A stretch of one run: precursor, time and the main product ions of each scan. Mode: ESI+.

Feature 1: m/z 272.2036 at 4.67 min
130.0651, 1; 145.0514, 1; 146.0601, 1; 158.0592, 1; 159.0686, 36; 160.0707, 4; 161.0755, 1; 168.0806, 4; 170.0611, 1; 172.0757, 18; 173.0805, 4; 174.0874, 1; 175.0645, 1; 183.0665, 1; 184.0759, 21; 185.0819, 13; 186.0901, 5; 187.0912, 1; 188.0761, 1; 198.0910, 2; 199.0982, 1; 200.1017, 1; 270.1864, 24; 272.2029, 100

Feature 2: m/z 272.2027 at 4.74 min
120.0398, 1; 130.0653, 3; 131.0737, 1; 146.0593, 1; 147.0605, 1; 156.0734, 1; 159.0678, 39; 160.0710, 9; 168.0812, 2; 169.0884, 1; 170.0571, 1; 172.0759, 17; 173.0790, 5; 175.0645, 1; 177.0538, 1; 183.0735, 1; 184.0747, 14; 185.0816, 10; 186.0844, 4; 187.0657, 1; 198.0909, 1; 268.1735, 1; 270.1863, 16; 272.2009, 100

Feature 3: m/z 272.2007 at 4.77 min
79.0496, 1; 144.0666, 1; 145.0552, 2; 146.8803, 1; 147.0812, 1; 148.0336, 2; 156.0894, 1; 157.8783, 2; 159.0687, 27; 160.0755, 5; 168.0895, 1; 169.0901, 2; 170.0620, 2; 172.0766, 14; 173.0760, 2; 175.0612, 5; 183.0906, 2; 184.0744, 19; 185.0825, 10; 186.0786, 4; 188.0662, 2; 190.0864, 2; 191.0720, 1; 198.1012, 2; 200.0925, 1; 245.1620, 1; 270.1833, 25; 272.1988, 100

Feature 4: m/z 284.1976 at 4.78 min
92.0639, 10; 104.0506, 13; 130.0741, 11; 146.0575, 33; 157.9263, 14; 158.0581, 12; 159.0658, 19; 168.0812, 17; 169.0826, 8; 170.0620, 7; 172.0743, 14; 173.0928, 8; 174.0457, 10; 175.0604, 100; 184.0747, 39; 185.0812, 16; 186.0546, 48; 187.0513, 10; 188.0697, 26; 198.0910, 35; 199.0834, 6; 214.0880, 7; 258.1543, 10

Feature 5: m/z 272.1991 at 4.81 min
130.0715, 2; 145.0552, 3; 146.0626, 4; 156.0734, 2; 159.0679, 50; 168.0812, 2; 172.0750, 15; 173.0760, 3; 174.0837, 3; 175.0775, 2; 176.0610, 3; 177.0736, 3; 184.0764, 18; 185.0827, 20; 186.0534, 7; 187.0928, 6; 188.0689, 3; 189.0859, 3; 192.0689, 3; 198.0918, 2; 200.0654, 3; 202.0901, 2; 203.0335, 2; 245.1420, 2; 247.0819, 2; 266.2734, 3; 270.1821, 37; 272.1989, 100

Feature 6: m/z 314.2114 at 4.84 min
146.0589, 18; 158.0563, 20; 159.0678, 100; 160.0723, 36; 162.0591, 34; 163.0619, 29; 169.0412, 24; 170.0953, 18; 172.0698, 87; 174.0585, 41; 175.0629, 57; 176.0621, 18; 184.0688, 28; 185.0843, 19; 188.0658, 20; 190.0953, 17; 198.0901, 32; 203.0881, 22; 209.0906, 23; 210.1519, 21; 211.0862, 20; 225.0365, 34; 226.0484, 32; 228.1712, 18; 230.1203, 17; 238.1272, 17; 296.1999, 38; 312.2251, 18

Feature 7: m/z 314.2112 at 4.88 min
85.0651, 7; 129.0414, 6; 146.0564, 15; 158.0594, 7; 159.0684, 57; 160.0692, 16; 161.0901, 6; 162.0509, 7; 170.0935, 8; 172.0741, 25; 173.0718, 6; 175.0608, 5; 176.0742, 5; 184.0743, 29; 185.0829, 9; 186.0854, 6; 188.0794, 7; 189.0860, 5; 196.0804, 6; 198.0901, 10; 200.0929, 5; 210.0894, 14; 226.1060, 7; 239.1316, 5; 268.1945, 6; 296.2036, 5; 298.2101, 5; 314.2094, 100

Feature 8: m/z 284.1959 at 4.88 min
95.0851, 5; 137.0096, 5; 144.0804, 18; 146.0602, 11; 148.0724, 5; 156.0735, 7; 158.0626, 5; 159.0668, 25; 162.0543, 7; 168.0826, 7; 172.0741, 17; 174.0539, 8; 175.0609, 31; 176.0658, 5; 183.0953, 6; 184.0833, 26; 185.0864, 11; 186.0556, 75; 186.1699, 6; 187.0526, 6; 188.0681, 16; 196.0737, 12; 197.1372, 11; 200.0746, 5; 202.0837, 6; 216.0979, 7; 226.0580, 8; 284.2000, 100

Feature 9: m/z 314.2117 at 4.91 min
130.0681, 5; 132.0492, 4; 146.1090, 5; 158.0544, 8; 159.0681, 57; 160.0725, 23; 162.0573, 5; 163.0513, 4; 172.0748, 48; 173.0791, 5; 174.0475, 7; 175.0645, 13; 176.0670, 7; 183.0609, 4; 184.0768, 21; 188.0681, 9; 197.0825, 5; 202.0871, 6; 210.1055, 5; 211.0944, 5; 212.1103, 4; 216.0925, 5; 230.1188, 11; 261.0611, 5; 296.1981, 14; 297.2183, 5; 312.1669, 4; 314.2089, 100

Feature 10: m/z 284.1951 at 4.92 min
89.0375, 6; 130.0717, 8; 144.0821, 6; 146.0579, 10; 158.0642, 23; 159.0633, 43; 162.0463, 7; 168.0815, 7; 172.0798, 9; 173.0885, 6; 174.0504, 24; 175.0605, 42; 184.0770, 33; 185.0836, 38; 186.0566, 63; 187.0565, 15; 188.0693, 9; 196.0738, 9; 198.0889, 19; 199.0573, 9; 200.0712, 21; 202.0878, 13; 212.1030, 9; 215.1029, 6; 226.0822, 8; 247.1324, 7; 276.2292, 7; 284.1988, 100

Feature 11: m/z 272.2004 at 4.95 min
145.0476, 7; 147.0659, 6; 159.0650, 41; 161.9570, 5; 167.0665, 6; 172.0769, 34; 173.0762, 7; 174.0503, 6; 175.0693, 7; 184.0767, 14; 185.0782, 12; 186.0889, 10; 187.0619, 5; 199.0931, 6; 214.0695, 5; 270.1892, 20; 272.2016, 100

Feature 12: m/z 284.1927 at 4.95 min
118.0624, 4; 128.0513, 4; 130.0644, 4; 132.0418, 4; 146.0605, 15; 147.0677, 12; 154.0654, 4; 158.0594, 4; 159.0712, 12; 168.0765, 5; 169.0662, 4; 172.0766, 14; 173.0759, 9; 174.0503, 18; 175.0627, 37; 176.0574, 4; 184.0718, 21; 186.0547, 100; 186.8228, 4; 188.0692, 13; 189.0861, 4; 198.0973, 22; 199.0571, 11; 200.0688, 6; 201.0969, 4; 214.0894, 15; 226.0677, 4; 268.1738, 4

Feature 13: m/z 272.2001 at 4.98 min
90.0508, 10; 159.0692, 40; 168.0879, 6; 172.0750, 19; 173.0733, 6; 175.0609, 5; 184.0745, 29; 185.0819, 17; 186.0648, 10; 188.0621, 7; 198.0861, 11; 270.1849, 36; 272.2011, 100

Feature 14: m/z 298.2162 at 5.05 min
144.0820, 2; 145.0461, 5; 158.0627, 2; 159.0668, 32; 160.0725, 11; 172.0778, 22; 173.0816, 10; 177.0402, 3; 184.0743, 28; 185.0836, 21; 186.0925, 6; 195.1021, 3; 198.0906, 3; 210.0923, 3; 211.1009, 3; 213.1194, 2; 226.0869, 2; 235.0880, 2; 242.1575, 4; 246.1113, 2; 270.1817, 2; 296.1993, 7; 298.2167, 100

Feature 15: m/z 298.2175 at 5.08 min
130.0570, 3; 141.8488, 2; 145.0475, 2; 146.0459, 2; 154.0574, 2; 158.0626, 2; 159.0669, 33; 160.0731, 7; 168.0730, 4; 172.0754, 20; 173.0819, 6; 174.9932, 1; 184.0765, 27; 185.0821, 12; 186.0901, 10; 187.0928, 2; 196.0777, 2; 198.0914, 3; 199.0965, 6; 210.0919, 6; 211.0862, 2; 226.0388, 2; 226.1155, 3; 256.1612, 2; 269.9091, 1; 296.2112, 6; 298.2160, 100

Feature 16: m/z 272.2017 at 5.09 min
147.0735, 5; 158.0626, 6; 159.0684, 48; 160.0723, 8; 172.0745, 8; 175.0607, 5; 182.0875, 5; 184.0737, 28; 185.0878, 11; 186.0891, 11; 190.1832, 6; 196.1450, 5; 198.0959, 7; 270.1816, 20; 272.2009, 100

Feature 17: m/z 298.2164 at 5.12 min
144.0753, 2; 159.0681, 38; 160.0686, 6; 162.0606, 2; 168.0796, 5; 172.0724, 15; 173.0788, 3; 182.0616, 2; 183.0779, 2; 184.0748, 31; 185.0815, 20; 186.0863, 6; 197.0834, 3; 198.0894, 3; 199.1080, 2; 200.0966, 1; 201.1036, 2; 211.0954, 2; 212.0875, 2; 226.1250, 1; 296.1931, 3; 298.2157, 100

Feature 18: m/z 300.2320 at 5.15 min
116.0556, 1; 144.0437, 1; 145.0553, 1; 158.0574, 3; 159.0662, 33; 160.0702, 6; 161.1873, 1; 168.0892, 2; 171.0612, 1; 172.0740, 18; 173.0819, 5; 174.0839, 2; 184.0762, 22; 185.0819, 10; 186.0938, 7; 196.0738, 1; 198.0922, 3; 199.0972, 1; 214.1208, 2; 222.0035, 2; 226.1157, 2; 252.0970, 1; 254.1454, 2; 257.1913, 1; 284.8014, 2; 298.2140, 58; 300.2303, 100

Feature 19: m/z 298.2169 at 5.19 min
107.0697, 2; 116.0763, 2; 144.0439, 2; 145.0862, 2; 146.0582, 2; 159.0691, 27; 160.0748, 4; 162.0626, 2; 167.0749, 2; 168.0777, 4; 170.0624, 2; 172.0746, 32; 173.0806, 7; 177.0400, 2; 182.1021, 1; 184.0768, 36; 184.1752, 1; 184.9830, 1; 185.0834, 35; 186.0855, 15; 198.0883, 7; 212.1032, 4; 217.0269, 2; 240.1483, 2; 257.1930, 2; 282.0009, 2; 296.1864, 3; 298.2163, 100

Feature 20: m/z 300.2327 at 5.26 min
92.0639, 1; 120.0375, 1; 122.9743, 1; 123.8665, 1; 130.0643, 1; 144.0437, 1; 146.0549, 1; 159.0685, 24; 160.0704, 5; 161.0770, 1; 168.0820, 2; 170.0621, 1; 172.0758, 19; 173.0817, 4; 174.0820, 2; 184.0758, 19; 185.0818, 13; 186.0897, 5; 187.0929, 1; 197.0835, 1; 198.0941, 1; 199.0930, 1; 205.0845, 1; 214.1224, 2; 228.8362, 1; 229.1448, 1; 298.2145, 36; 300.2312, 100

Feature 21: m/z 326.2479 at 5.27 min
95.0788, 4; 120.0445, 3; 124.9899, 6; 146.0280, 3; 147.0349, 3; 158.0546, 3; 159.0656, 7; 160.0600, 5; 172.0745, 30; 173.0762, 10; 174.0838, 2; 183.0780, 4; 184.0716, 5; 185.0844, 3; 186.0916, 2; 190.0318, 5; 198.0881, 29; 214.1251, 4; 215.1339, 2; 216.1073, 3; 224.1122, 3; 226.1155, 3; 244.2248, 3; 324.2318, 32; 326.2461, 100

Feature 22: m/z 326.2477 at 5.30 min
82.0531, 7; 120.0377, 7; 133.0620, 6; 145.0555, 6; 146.0260, 7; 148.0262, 4; 159.0689, 8; 160.0766, 15; 172.0726, 54; 173.0848, 6; 184.0758, 18; 185.0829, 9; 186.0885, 10; 187.0981, 5; 190.0290, 5; 197.0869, 6; 198.0902, 24; 199.0934, 13; 201.1041, 5; 210.0785, 4; 211.1052, 4; 212.1159, 5; 214.1258, 6; 226.1256, 8; 228.1236, 4; 255.1630, 5; 324.2310, 57; 326.2471, 100

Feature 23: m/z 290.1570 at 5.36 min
139.0467, 4; 146.0629, 7; 162.0493, 8; 171.0363, 6; 174.0505, 5; 175.0596, 27; 176.0745, 6; 185.0066, 5; 188.0820, 7; 189.0688, 7; 190.0869, 4; 200.1019, 4; 203.0917, 7; 209.1098, 5; 212.1436, 7; 227.1042, 4; 227.2099, 6; 245.1095, 9; 287.1839, 6; 288.1965, 100

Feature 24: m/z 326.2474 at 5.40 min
144.0439, 2; 156.0738, 3; 159.0699, 13; 160.0730, 12; 170.0707, 2; 172.0725, 34; 173.0809, 11; 174.0841, 3; 180.0465, 2; 181.0486, 3; 182.0965, 4; 183.0674, 3; 184.0768, 19; 185.0833, 7; 190.0359, 5; 192.0432, 2; 198.0919, 14; 199.0951, 4; 200.1054, 5; 213.1196, 2; 225.1185, 3; 228.1265, 3; 250.1377, 2; 256.1719, 2; 260.1558, 3; 279.0865, 2; 324.2311, 33; 326.2472, 100

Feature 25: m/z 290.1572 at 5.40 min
120.0447, 6; 146.0590, 7; 147.0661, 12; 159.0742, 16; 161.0095, 10; 162.0545, 6; 169.0084, 10; 175.0633, 15; 176.0830, 5; 188.0710, 12; 202.0905, 7; 203.0830, 7; 245.1126, 12; 287.1731, 14; 288.1970, 100

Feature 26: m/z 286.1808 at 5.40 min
104.0574, 6; 128.0443, 5; 146.0601, 10; 147.0661, 11; 174.0505, 7; 175.0594, 68; 184.0801, 5; 186.0558, 55; 188.0735, 15; 189.0776, 11; 192.0781, 6; 200.0659, 9; 201.0769, 7; 227.1042, 5; 233.0501, 6; 247.1426, 5; 282.1402, 6; 284.1996, 7; 286.1776, 100

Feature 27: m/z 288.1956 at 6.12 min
123.0523, 7; 146.0587, 13; 147.0738, 6; 159.0662, 7; 168.0816, 6; 172.0800, 6; 175.0631, 20; 176.0661, 8; 186.0507, 50; 187.0642, 15; 188.0666, 33; 189.0689, 5; 198.0964, 9; 248.0253, 6; 286.1835, 31; 288.1963, 100

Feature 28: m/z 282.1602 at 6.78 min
92.0491, 8; 95.0840, 11; 106.0564, 7; 107.0659, 9; 120.0516, 14; 121.0983, 15; 123.0881, 7; 135.0768, 24; 146.1013, 7; 153.0703, 7; 158.1590, 7; 163.1154, 13; 167.1490, 8; 170.0623, 10; 178.0591, 7; 183.0637, 19; 184.0800, 10; 185.1106, 8; 186.0484, 7; 194.1063, 9; 197.1016, 8; 198.0872, 8; 210.0927, 8; 226.0962, 100; 227.1001, 25; 239.1295, 8; 252.1133, 7; 266.1327, 9

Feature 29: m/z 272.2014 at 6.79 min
158.0708, 6; 159.0668, 62; 160.0725, 5; 167.0748, 8; 168.0815, 7; 172.0757, 10; 173.0798, 13; 184.0735, 40; 185.0882, 7; 186.0894, 8; 198.0872, 8; 219.9948, 6; 241.1370, 8; 270.1850, 50; 272.2025, 100

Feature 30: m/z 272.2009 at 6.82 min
120.0444, 9; 158.0625, 7; 159.0699, 29; 160.0803, 7; 168.0812, 7; 172.0718, 48; 175.0641, 9; 178.1609, 9; 184.0763, 43; 185.0849, 15; 186.0869, 17; 187.0963, 6; 198.1048, 8; 226.1250, 6; 270.1848, 33; 272.2013, 100

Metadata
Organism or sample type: Pseudomonas aeruginosa
Instrument: microTOF LC
Study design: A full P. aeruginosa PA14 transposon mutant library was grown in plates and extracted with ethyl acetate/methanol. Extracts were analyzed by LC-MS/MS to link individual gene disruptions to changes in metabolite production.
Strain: PA14
Extract: ethyl acetate/methanol
Genotype: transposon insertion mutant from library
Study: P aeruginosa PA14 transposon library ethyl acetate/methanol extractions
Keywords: proteomics
